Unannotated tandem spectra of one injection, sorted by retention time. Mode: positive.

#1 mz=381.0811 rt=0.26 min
m/z|rel. int.
203.0178|6
203.0540|100
379.1212|11
381.0809|63

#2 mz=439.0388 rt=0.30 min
m/z|rel. int.
96.9214|15
98.9189|8
365.1063|100
366.1091|16
367.1149|4
381.0804|17

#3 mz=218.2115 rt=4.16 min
m/z|rel. int.
108.0778|4
118.0674|5
135.0673|19
136.0753|23
164.1073|100
165.1100|5
218.2082|9

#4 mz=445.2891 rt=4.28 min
m/z|rel. int.
89.0600|13
133.0836|25
177.1092|35
333.0803|100
335.0938|21

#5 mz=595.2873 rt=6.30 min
m/z|rel. int.
95.0870|6
98.9811|7
107.0884|6
109.0282|5
155.0113|21
159.1206|5
173.0231|11
178.1223|5
261.0370|9
261.2194|12
335.0829|6
335.1842|5
335.2574|100
336.2600|24
437.1944|27
438.1942|9

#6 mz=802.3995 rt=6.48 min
m/z|rel. int.
122.0591|5
140.0680|10
152.0698|12
188.0883|5
220.0365|11
294.0753|7
337.2289|8
337.2741|85
338.2808|14
339.2804|4
478.2909|6
538.2901|16
539.2858|10
540.2990|6
556.2230|5
556.3026|100
557.3096|32
558.3040|7
586.3162|16
604.3269|6
622.3279|5
802.3906|5

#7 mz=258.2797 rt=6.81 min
m/z|rel. int.
136.9287|4
240.2704|18
258.2796|100

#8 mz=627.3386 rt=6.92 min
m/z|rel. int.
203.0497|4
447.2687|10
465.2842|26
466.2861|8
542.0091|8
560.0182|4
623.0470|7
624.0327|100
625.0323|12
627.3324|35

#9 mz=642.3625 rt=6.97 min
m/z|rel. int.
140.0697|6
152.0695|19
188.0909|29
206.1035|10
220.0342|7
294.0760|6
339.2410|6
339.2901|100
340.2927|33
341.2999|5
463.2257|7
540.3112|14
541.3153|5
558.3224|45
559.3187|17
560.3278|5
606.3417|10
624.3496|5
642.3663|5

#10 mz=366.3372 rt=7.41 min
m/z|rel. int.
80.9483|6
109.0950|5
123.1197|9
307.2652|100
308.2662|13
309.2722|4
366.3422|14

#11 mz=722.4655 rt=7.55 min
m/z|rel. int.
71.0859|5
89.0614|5
124.9984|4
133.0833|8
177.1114|12
184.0727|100
247.2074|14
291.2284|14
673.4266|4
688.4505|8
689.4573|5
705.4747|11
706.4766|7

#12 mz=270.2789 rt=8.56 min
m/z|rel. int.
102.0908|6
116.1091|4
228.2340|12
270.2803|100

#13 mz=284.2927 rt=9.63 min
m/z|rel. int.
115.0550|27
135.0428|26
143.0476|16
144.0539|5
151.1004|4
171.0445|18
173.0609|13
201.0542|100
202.0565|8
228.8963|7
284.2943|51

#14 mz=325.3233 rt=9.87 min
m/z|rel. int.
284.2945|100
285.2988|18

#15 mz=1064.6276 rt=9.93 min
m/z|rel. int.
152.0709|6
220.0369|13
448.1199|6
466.1343|10
599.5046|100
600.5070|42
601.5081|9
818.5333|17
819.5355|11
848.5408|4
1064.6279|7

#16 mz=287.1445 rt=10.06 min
m/z|rel. int.
115.0530|20
135.0438|39
143.0474|22
151.0978|6
159.0437|8
171.0443|23
172.0507|4
173.0613|9
201.0537|100
202.0566|21
210.8839|8
228.8931|5
233.8997|6
287.1425|6

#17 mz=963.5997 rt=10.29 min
m/z|rel. int.
336.2586|5
339.2902|5
340.2985|5
683.3639|5
963.5991|100

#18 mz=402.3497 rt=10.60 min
m/z|rel. int.
121.0642|6
136.0513|32
137.0594|100
138.0662|50
139.0722|4
149.0572|6
149.0944|4
150.0678|14
163.0757|12
177.0908|82
178.0940|10
191.1056|4
402.3489|52

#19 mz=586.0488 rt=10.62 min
m/z|rel. int.
393.9675|8
413.9807|4
455.9908|9
475.9958|18
558.0189|100
559.0177|12
586.0463|41

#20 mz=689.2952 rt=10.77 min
m/z|rel. int.
190.9064|5
195.0905|8
299.2198|8
321.1965|6
355.2863|10
377.2672|9
383.3108|6
405.2973|5
521.3799|100
522.3845|31
523.3862|6
547.4743|8
548.4707|8

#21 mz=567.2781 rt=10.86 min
m/z|rel. int.
172.0483|8
282.2811|19
283.2838|5
310.3070|7
327.3347|4
438.3477|100
439.3521|30
440.3555|8

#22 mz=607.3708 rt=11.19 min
m/z|rel. int.
80.9488|30
82.9462|9
327.2508|8
349.2311|8
355.2818|9
383.3138|18
405.3023|6
406.2984|6
549.4136|100
550.4134|31

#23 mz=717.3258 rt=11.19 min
m/z|rel. int.
195.0891|7
383.3164|11
405.2986|7
549.4132|100
550.4169|36
551.4221|6
573.4880|10
574.4922|5

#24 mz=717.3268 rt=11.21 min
m/z|rel. int.
195.0896|5
327.2535|4
349.2365|4
377.2660|5
383.3180|9
405.2944|5
549.4139|100
550.4168|32
551.4202|6
573.4918|17
574.4938|7

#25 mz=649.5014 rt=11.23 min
m/z|rel. int.
183.1727|2
209.1129|7
211.1304|12
257.2119|3
410.3399|3
411.3428|4
425.3296|2
427.3454|9
439.3784|11
440.3824|3
447.3094|8
448.3067|4
449.3234|14
450.3252|4
461.3586|5
462.3612|3
608.4132|2
647.4870|42
649.5009|100

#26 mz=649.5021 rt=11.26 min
m/z|rel. int.
83.0848|4
115.9663|4
183.1768|7
209.1157|4
211.1317|6
382.0356|6
427.3468|13
439.3820|11
440.3846|4
447.3141|7
449.3252|11
450.3312|7
503.3619|4
608.4068|4
647.4883|42
649.5026|100

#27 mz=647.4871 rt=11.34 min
m/z|rel. int.
183.1726|6
209.1129|17
409.3344|13
410.3319|3
425.3338|4
427.3355|7
439.3752|15
440.3851|6
447.3126|28
448.3071|5
449.3241|7
461.3631|5
647.4849|100

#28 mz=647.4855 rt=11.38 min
m/z|rel. int.
183.1036|13
199.1336|8
209.1138|9
257.2083|8
285.2445|19
381.2994|22
399.3170|24
400.3113|7
409.3239|19
410.3321|14
421.2922|23
427.3417|12
439.3799|9
447.3132|10
449.3185|17
467.4112|48
468.4137|16
469.4166|8
489.3902|15
647.4893|100

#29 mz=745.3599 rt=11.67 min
m/z|rel. int.
195.0859|16
355.2826|6
383.3199|6
411.3504|6
433.3336|5
577.4433|100
578.4476|29
579.4512|7

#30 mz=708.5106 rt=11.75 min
m/z|rel. int.
439.2020|10
495.2670|52
496.2679|16
551.3275|82
552.3336|32
577.4431|7
607.3912|100
608.3934|47
609.4023|9
663.4537|94
664.4565|48
665.4578|8
708.5114|5

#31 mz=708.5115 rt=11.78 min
m/z|rel. int.
439.2023|9
495.2676|55
496.2714|20
551.3285|86
552.3318|33
553.3383|6
607.3912|100
608.3948|47
609.3981|7
663.4536|92
664.4573|45
665.4610|9

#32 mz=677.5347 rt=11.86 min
m/z|rel. int.
123.1174|7
209.1127|12
211.1302|4
447.3041|11
448.3138|4
449.3210|10
467.4123|11
475.3429|5
476.3498|4
477.3606|4
495.2684|11
551.3281|12
552.3323|5
563.4683|16
564.4728|6
607.3926|12
608.3907|4
663.4582|7
664.4482|4
675.5159|55
675.9769|5
677.5341|100

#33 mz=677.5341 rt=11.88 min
m/z|rel. int.
209.1165|16
425.3354|5
447.3053|9
448.3164|5
449.3245|13
450.3227|6
467.4193|9
475.3395|8
477.3556|8
489.3907|6
495.2602|8
551.3278|10
563.4604|15
607.3943|10
675.5164|100
677.5325|83

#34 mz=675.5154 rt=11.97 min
m/z|rel. int.
80.9494|7
183.1740|3
237.1483|5
265.1810|8
293.2114|13
383.3127|4
405.3024|3
421.2922|3
433.3285|4
475.3499|4
476.3503|4
495.4467|6
496.4446|2
504.3777|3
517.4303|3
531.4085|3
615.4927|15
616.4963|6
675.5150|100

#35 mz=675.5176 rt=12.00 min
m/z|rel. int.
80.9479|6
237.1507|4
265.1783|9
293.2083|11
294.2118|4
311.2234|4
383.3200|7
439.3812|3
475.3431|11
495.4476|5
496.4331|3
517.4248|6
531.4048|5
615.4951|13
616.5027|6
673.4598|4
675.5192|100

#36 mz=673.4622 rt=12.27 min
m/z|rel. int.
383.3161|15
384.3228|5
405.2957|6
439.3741|6
605.4764|100
606.4796|39
607.4794|5

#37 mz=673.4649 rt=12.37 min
m/z|rel. int.
383.3183|14
405.2931|8
605.4753|100
606.4810|36
607.4863|13

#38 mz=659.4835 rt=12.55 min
m/z|rel. int.
383.3174|5
591.4094|8
591.4965|100
592.4995|38
593.5125|9
657.5152|17

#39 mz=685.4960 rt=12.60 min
m/z|rel. int.
90.9769|7
617.5117|100
618.5153|46
619.5209|8
682.5870|5

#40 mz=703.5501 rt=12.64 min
m/z|rel. int.
197.1885|5
225.1896|4
265.1767|9
293.2067|6
439.3997|4
461.3593|4
481.3859|5
503.3684|18
504.3761|5
531.3981|3
643.5345|5
703.5490|100

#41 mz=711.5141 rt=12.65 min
m/z|rel. int.
643.5273|100
644.5313|43
645.5344|11

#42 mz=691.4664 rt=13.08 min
m/z|rel. int.
80.9492|15
411.3474|10
433.3254|7
439.3753|5
633.5074|100
634.5082|44
635.5217|6

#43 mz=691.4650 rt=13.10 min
m/z|rel. int.
80.9484|22
82.9464|5
411.3528|7
433.3310|7
434.3379|5
439.3831|6
461.3622|5
633.5081|100
634.5079|45
635.5189|9

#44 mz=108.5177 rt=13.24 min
m/z|rel. int.
57.9378|100
87.0084|31
88.0058|51
90.9470|61
97.0089|40
99.9485|87
106.0162|48

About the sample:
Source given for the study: food metagenome
MS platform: maXis
Preparation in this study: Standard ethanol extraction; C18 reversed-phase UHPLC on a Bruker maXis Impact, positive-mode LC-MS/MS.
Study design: Untargeted metabolomics of diverse complex food samples, including condiments, sauces, spices and sweeteners, extracted with ethanol. The study is a survey of food chemistry with no designed group comparison.
Method: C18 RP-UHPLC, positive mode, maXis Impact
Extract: ethanol
Study: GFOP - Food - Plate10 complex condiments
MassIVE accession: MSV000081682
